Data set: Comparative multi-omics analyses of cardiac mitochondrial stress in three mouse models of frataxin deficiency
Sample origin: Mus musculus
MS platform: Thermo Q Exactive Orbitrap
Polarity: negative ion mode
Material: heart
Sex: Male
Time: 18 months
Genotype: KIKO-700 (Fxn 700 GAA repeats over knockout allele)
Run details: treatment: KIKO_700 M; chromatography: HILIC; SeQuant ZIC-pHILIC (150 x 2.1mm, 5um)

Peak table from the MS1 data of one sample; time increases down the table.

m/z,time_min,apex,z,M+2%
162.041,10.87,5.2e4,-,-
208.986,10.87,5.1e4,-,-
212.928,10.87,4.8e4,-,-
226.012,10.87,4.8e4,-,-
423.050,10.87,4.7e4,-,-
168.836,10.87,4.3e4,-,-
288.909,10.87,4.2e4,-,-
362.103,10.87,4.0e4,-,-
277.051,10.87,3.9e4,-,-
130.014,10.87,3.8e4,-,-
77.567,10.87,3.7e4,-,-
189.005,10.87,3.6e4,-,-
224.988,10.87,3.4e4,-,-
210.972,10.87,2.9e4,-,-
75.022,10.87,2.9e4,-,-
180.041,10.87,2.8e4,-,-
217.030,10.87,2.7e4,-,-
172.001,10.87,2.7e4,-,-
275.054,10.89,1.2e5,-,-
135.895,10.89,1.2e5,-,-
202.978,10.89,1.1e5,-,-
228.993,10.89,9.0e4,-,-
211.931,10.89,8.0e4,-,-
993.653,10.89,8.0e4,2,-
188.093,10.89,5.0e4,-,-
204.015,10.89,4.9e4,-,-
131.041,10.89,4.8e4,-,-
131.050,10.89,4.5e4,-,-
134.865,10.89,4.4e4,-,-
179.020,10.89,4.2e4,-,-
143.046,10.89,3.9e4,-,-
235.953,10.89,3.9e4,-,-
170.911,10.89,3.8e4,-,-
311.038,10.89,3.5e4,-,-
300.085,10.89,3.4e4,-,-
243.098,10.89,3.4e4,-,-
138.982,10.89,3.4e4,-,-
160.025,10.89,3.3e4,-,-
232.924,10.89,3.1e4,-,-
307.080,10.89,3.1e4,-,-
239.140,10.89,2.4e4,-,-
125.001,10.91,1.2e5,-,-
286.912,10.91,1.0e5,-,-
237.124,10.91,1.0e5,-,-
156.043,10.91,9.4e4,-,-
161.057,10.91,9.0e4,-,-
662.602,10.91,8.8e4,-,-
350.114,10.91,8.7e4,-,-
215.033,10.91,6.3e4,-,-
246.057,10.91,5.4e4,-,-
172.958,10.91,4.7e4,-,-
183.006,10.91,4.4e4,-,-
176.981,10.91,4.1e4,-,-
132.946,10.91,4.0e4,-,-
174.947,10.91,3.8e4,-,-
118.969,10.91,3.2e4,-,-
144.006,10.91,2.6e4,-,-
344.146,10.91,2.5e4,-,-
152.996,10.93,1.0e5,-,-
148.061,10.93,9.9e4,-,-
94.990,10.93,9.3e4,-,-
152.872,10.93,9.2e4,-,-
159.066,10.93,7.3e4,-,-
348.087,10.93,5.1e4,-,-
877.156,10.93,3.4e4,-,-
336.141,10.93,3.0e4,-,-
154.934,10.93,2.9e4,-,-
372.117,10.93,2.7e4,-,-
286.104,10.93,2.4e4,-,-
94.925,10.96,1.2e5,-,-
252.884,10.96,1.2e5,-,-
156.005,10.96,1.1e5,-,-
321.130,10.96,9.2e4,-,-
174.041,10.96,8.0e4,-,-
116.972,10.96,7.3e4,-,-
142.998,10.96,6.2e4,-,-
154.869,10.96,5.4e4,-,-
74.027,10.96,5.3e4,-,-
327.087,10.96,4.7e4,-,-
339.063,10.96,4.6e4,-,-
152.936,10.96,3.8e4,-,-
169.098,10.96,3.3e4,-,-
154.993,10.96,3.1e4,-,-
300.120,10.96,3.0e4,-,-
137.940,10.96,3.0e4,-,-
178.072,10.96,2.3e4,-,-
192.023,10.98,7.7e4,-,-
176.056,10.98,6.8e4,-,-
140.012,10.98,6.2e4,-,-
168.914,10.98,5.8e4,-,-
132.868,10.98,5.8e4,-,-
272.007,10.98,4.8e4,-,-
302.055,10.98,4.6e4,-,-
404.104,10.98,4.2e4,-,-
162.077,10.98,3.8e4,-,-
216.087,10.98,3.7e4,-,-
357.141,10.98,3.6e4,-,-
158.040,10.98,3.4e4,-,-
189.077,10.98,3.2e4,-,-
206.030,10.98,3.1e4,-,-
304.062,10.98,2.8e4,-,-
207.014,10.98,2.5e4,-,-
184.986,10.98,2.3e4,-,-
171.041,10.98,2.0e4,-,-
212.062,11.00,1.0e5,-,-
421.035,11.00,9.8e4,-,-
72.009,11.00,8.5e4,-,-
423.033,11.00,7.2e4,-,-
132.900,11.00,5.7e4,-,-
266.088,11.00,4.5e4,-,-
299.103,11.00,4.5e4,-,-
190.035,11.00,3.6e4,-,-
330.131,11.00,3.0e4,-,-
169.087,11.00,2.6e4,-,-
259.093,11.00,2.1e4,-,-
83.014,11.00,1.8e4,-,-
561.111,11.02,1.3e5,-,-
256.012,11.02,1.1e5,-,-
254.015,11.02,1.1e5,-,-
686.099,11.02,8.2e4,-,-
127.999,11.02,5.6e4,-,-
281.027,11.02,4.7e4,-,-
493.052,11.02,4.2e4,-,-
343.082,11.02,3.9e4,-,-
200.056,11.02,3.1e4,-,-
192.030,11.02,2.9e4,-,-
306.048,11.02,2.9e4,-,-
502.010,11.02,2.8e4,-,-
196.986,11.02,2.7e4,-,-
332.059,11.02,2.7e4,-,-
296.098,11.02,2.4e4,-,-
180.041,11.02,2.2e4,-,-
382.033,11.04,1.2e5,-,-
138.031,11.04,5.7e4,-,-
190.014,11.04,4.8e4,-,-
198.008,11.04,4.4e4,-,-
553.128,11.04,3.7e4,-,-
116.983,11.04,2.9e4,-,-
102.028,11.04,2.7e4,-,-
169.050,11.04,2.7e4,-,-
171.139,11.04,2.6e4,-,-
314.064,11.04,2.4e4,-,-
688.172,11.06,7.5e4,-,-
753.085,11.06,7.3e4,-,-
409.051,11.06,6.8e4,-,-
73.905,11.06,4.1e4,-,-
384.030,11.06,3.3e4,-,-
443.038,11.06,3.0e4,-,-
192.066,11.06,2.8e4,-,-
414.119,11.06,2.5e4,-,-
128.046,11.06,2.4e4,-,-
232.046,11.06,2.0e4,-,-
444.033,11.08,1.3e5,-,-
202.072,11.08,2.7e4,-,-
436.051,11.08,2.4e4,-,-
73.793,11.10,1.2e5,-,-
73.905,11.10,5.1e4,-,-
556.093,11.10,4.7e4,-,-
177.030,11.10,4.1e4,-,-
346.230,11.10,3.7e4,-,-
151.061,11.10,3.5e4,-,-
508.072,11.10,2.2e4,-,-
250.093,11.10,1.8e4,-,-
885.624,11.10,1.8e4,-,-
346.027,11.12,1.1e5,-,-
542.114,11.12,8.1e4,-,-
77.015,11.12,7.8e4,-,-
78.958,11.12,7.4e4,-,-
78.957,11.12,5.1e4,-,-
179.997,11.12,3.8e4,-,-
114.030,11.12,1.9e4,-,-
86.516,11.14,1.1e5,-,-
86.025,11.14,5.1e4,-,-
356.103,11.14,3.8e4,-,-
304.049,11.14,3.6e4,-,-
299.037,11.14,2.5e4,-,-
175.085,11.14,2.3e4,-,-
191.035,11.14,2.0e4,-,-
136.991,11.14,1.8e4,-,-
218.035,11.16,7.6e4,-,-
139.051,11.16,3.9e4,-,-
664.163,11.16,2.6e4,-,-
205.035,11.16,2.2e4,-,-
633.123,11.18,5.0e4,-,-
249.055,11.18,5.0e4,-,-
78.959,11.18,3.7e4,-,-
220.032,11.18,3.0e4,-,-
182.009,11.18,1.9e4,-,-
504.045,11.20,3.7e4,-,-
112.023,11.20,2.4e4,-,-
166.062,11.20,1.9e4,-,-
876.183,11.22,6.9e4,-,-
131.071,11.22,4.4e4,-,-
128.030,11.22,3.9e4,-,-
122.985,11.22,2.1e4,-,-
368.037,11.22,2.0e4,-,-
111.028,11.22,2.0e4,-,-
341.109,11.24,5.5e4,-,-
130.042,11.24,5.3e4,-,-
332.045,11.24,3.3e4,-,-
112.056,11.24,2.7e4,-,-
97.029,11.24,2.3e4,-,-
196.025,11.24,1.3e4,-,-
377.113,11.26,4.7e4,-,-
429.062,11.26,2.7e4,-,-
197.045,11.26,1.4e4,-,-
72.574,11.28,5.2e4,-,-
836.204,11.28,4.0e4,-,-
228.064,11.28,3.7e4,-,-
401.130,11.28,3.4e4,-,-
420.549,11.28,2.5e4,-,-
403.060,11.28,2.4e4,-,-
185.118,11.28,2.2e4,-,-
72.573,11.28,2.0e4,-,-
163.051,11.28,1.7e4,-,-
112.988,11.28,1.6e4,-,-
165.055,11.28,1.3e4,-,-
671.156,11.30,7.7e4,1,-
489.142,11.30,4.2e4,-,-
960.221,11.30,3.2e4,-,-
121.004,11.30,2.4e4,-,-
153.067,11.30,1.9e4,-,-
201.113,11.30,1.4e4,-,-
498.103,11.32,5.4e4,-,-
243.098,11.32,4.1e4,-,-
233.155,11.32,3.8e4,-,-
306.053,11.32,3.7e4,-,-
306.220,11.32,3.1e4,-,-
404.054,11.32,3.1e4,-,-
181.025,11.32,2.1e4,-,-
253.093,11.32,1.7e4,-,-
185.045,11.32,1.7e4,-,-
110.001,11.32,1.7e4,-,-
136.015,11.32,1.6e4,-,-
256.236,11.34,1.9e4,-,-
119.030,11.34,1.9e4,-,-
160.025,11.34,1.8e4,-,-
128.046,11.34,1.7e4,-,-
109.000,11.34,1.7e4,-,-
318.076,11.34,1.5e4,-,-
118.030,11.34,1.4e4,-,-
97.041,11.34,1.3e4,-,-
106.005,11.36,1.1e5,-,-
675.121,11.36,9.6e4,1,-
272.089,11.36,8.5e4,-,-
321.087,11.36,4.1e4,-,-
406.001,11.36,4.1e4,-,-
76.521,11.36,4.1e4,-,-
982.203,11.36,3.8e4,-,-
150.001,11.36,3.6e4,-,-
404.043,11.36,2.6e4,-,-
278.034,11.36,2.3e4,-,-
144.045,11.36,1.6e4,-,-
119.024,11.36,1.5e4,-,-
635.142,11.38,1.2e5,1,-
631.177,11.38,6.0e4,-,-
154.025,11.38,3.9e4,-,-
233.030,11.38,2.9e4,-,-
796.225,11.38,2.2e4,-,-
697.102,11.38,2.0e4,-,-
175.051,11.38,1.9e4,-,-
169.025,11.38,1.8e4,-,-
175.040,11.38,1.5e4,-,-
153.056,11.38,1.4e4,-,-
234.098,11.40,2.3e4,-,-
643.116,11.40,2.0e4,-,-
188.035,11.40,1.8e4,-,-
83.014,11.40,1.2e4,-,-
175.025,11.42,8.8e4,-,-
356.059,11.42,7.8e4,-,-
250.031,11.42,3.4e4,-,-
657.123,11.42,3.2e4,-,-
125.900,11.42,2.4e4,-,-
185.118,11.42,2.0e4,-,-
334.125,11.42,1.5e4,-,-
488.162,11.44,3.9e4,-,-
202.026,11.44,3.9e4,-,-
491.076,11.44,3.7e4,-,-
503.112,11.44,3.7e4,-,-
426.035,11.44,2.4e4,-,-
127.076,11.44,1.7e4,-,-
493.109,11.46,1.1e5,1,-
497.094,11.46,8.2e4,-,-
135.050,11.46,8.1e4,-,-
268.086,11.46,5.2e4,-,-
87.045,11.46,5.2e4,-,-
413.080,11.46,5.1e4,-,-
593.144,11.46,3.5e4,-,-
119.039,11.46,2.1e4,-,-
516.094,11.46,2.1e4,-,-
475.112,11.48,8.6e4,-,-
152.046,11.48,4.3e4,-,-
338.066,11.48,4.2e4,-,-
180.030,11.48,4.2e4,-,-
129.032,11.48,3.6e4,-,-
388.099,11.48,2.6e4,-,-
334.071,11.48,2.5e4,-,-
145.618,11.48,2.1e4,-,-
343.125,11.48,2.1e4,-,-
135.056,11.48,1.8e4,-,-
335.065,11.50,5.1e4,-,-
144.006,11.50,2.3e4,-,-
138.982,11.50,2.2e4,-,-
121.999,11.52,1.0e5,-,-
135.031,11.52,8.7e4,-,-
211.001,11.52,2.4e4,-,-
89.002,11.52,2.3e4,-,-
160.040,11.52,2.2e4,-,-
193.035,11.54,6.2e4,-,-
177.019,11.54,4.8e4,-,-
100.040,11.54,3.9e4,-,-
189.030,11.54,3.6e4,-,-
112.023,11.54,3.3e4,-,-
537.072,11.54,3.3e4,-,-
343.091,11.54,2.5e4,-,-
320.011,11.54,2.3e4,-,-
232.082,11.54,2.2e4,-,-
136.015,11.54,1.9e4,-,-
515.091,11.56,1.2e5,-,-
293.099,11.56,1.2e5,-,-
183.971,11.56,1.1e5,-,-
682.127,11.56,8.5e4,-,-
96.009,11.56,6.6e4,-,-
317.057,11.56,6.5e4,-,-
201.981,11.56,5.9e4,-,-
455.095,11.56,5.6e4,-,-
353.027,11.56,5.3e4,-,-
359.045,11.56,4.9e4,-,-
141.019,11.56,4.6e4,-,-
331.055,11.56,4.5e4,-,-
293.042,11.56,4.3e4,-,-
145.805,11.56,4.3e4,-,-
163.015,11.56,4.3e4,-,-
486.091,11.56,3.7e4,-,-
228.036,11.56,3.6e4,-,-
506.098,11.56,3.1e4,-,-
357.134,11.56,3.0e4,-,-
231.023,11.56,2.9e4,-,-
353.037,11.56,2.3e4,-,-
684.125,11.56,2.3e4,-,-
179.997,11.56,2.0e4,-,-
244.022,11.59,1.1e5,-,-
128.031,11.59,7.8e4,-,-
244.014,11.59,6.5e4,-,-
266.005,11.59,6.3e4,-,-
152.002,11.59,6.0e4,-,-
128.040,11.59,5.7e4,-,-
302.055,11.59,4.7e4,-,-
478.099,11.59,4.6e4,-,-
204.004,11.59,3.9e4,-,-
423.030,11.59,3.6e4,-,-
500.081,11.59,3.5e4,-,-
146.289,11.59,3.3e4,-,-
484.116,11.59,3.0e4,-,-
156.001,11.59,2.9e4,-,-
172.061,11.59,2.8e4,-,-
280.103,11.59,2.6e4,-,-
155.010,11.59,2.3e4,-,-
227.960,11.59,2.0e4,-,-
169.025,11.59,2.0e4,-,-
192.991,11.59,1.7e4,-,-
130.039,11.61,5.9e4,-,-
416.141,11.61,4.7e4,-,-
788.088,11.61,4.2e4,1,-
113.061,11.61,3.1e4,-,-
185.057,11.61,2.8e4,-,-
163.061,11.61,1.7e4,-,-
112.988,11.61,1.6e4,-,-
634.152,11.63,9.7e4,-,-
252.055,11.63,9.2e4,-,-
203.023,11.63,3.8e4,-,-
165.067,11.63,3.5e4,-,-
204.030,11.63,3.1e4,-,-
683.130,11.63,2.6e4,-,-
172.098,11.63,2.0e4,-,-
171.030,11.63,1.9e4,-,-
121.004,11.63,1.6e4,-,-
97.029,11.63,1.5e4,-,-
250.031,11.65,2.8e4,-,-
148.015,11.65,2.2e4,-,-
626.602,11.65,2.2e4,-,-
119.025,11.65,1.5e4,-,-
160.061,11.67,8.4e4,-,-
323.047,11.67,7.3e4,-,-
227.202,11.67,2.4e4,-,-
111.045,11.67,2.0e4,-,-
190.051,11.67,1.9e4,-,-
126.905,11.67,1.6e4,-,-
106.041,11.67,1.4e4,-,-
487.100,11.69,1.1e5,-,-
138.031,11.69,5.0e4,-,-
294.083,11.69,4.5e4,-,-
456.085,11.69,3.6e4,-,-
132.019,11.69,2.9e4,-,-
151.998,11.69,2.8e4,-,-
190.026,11.69,2.5e4,-,-
128.046,11.69,1.9e4,-,-
83.014,11.69,1.8e4,-,-
201.040,11.69,1.5e4,-,-
191.046,11.69,1.4e4,-,-
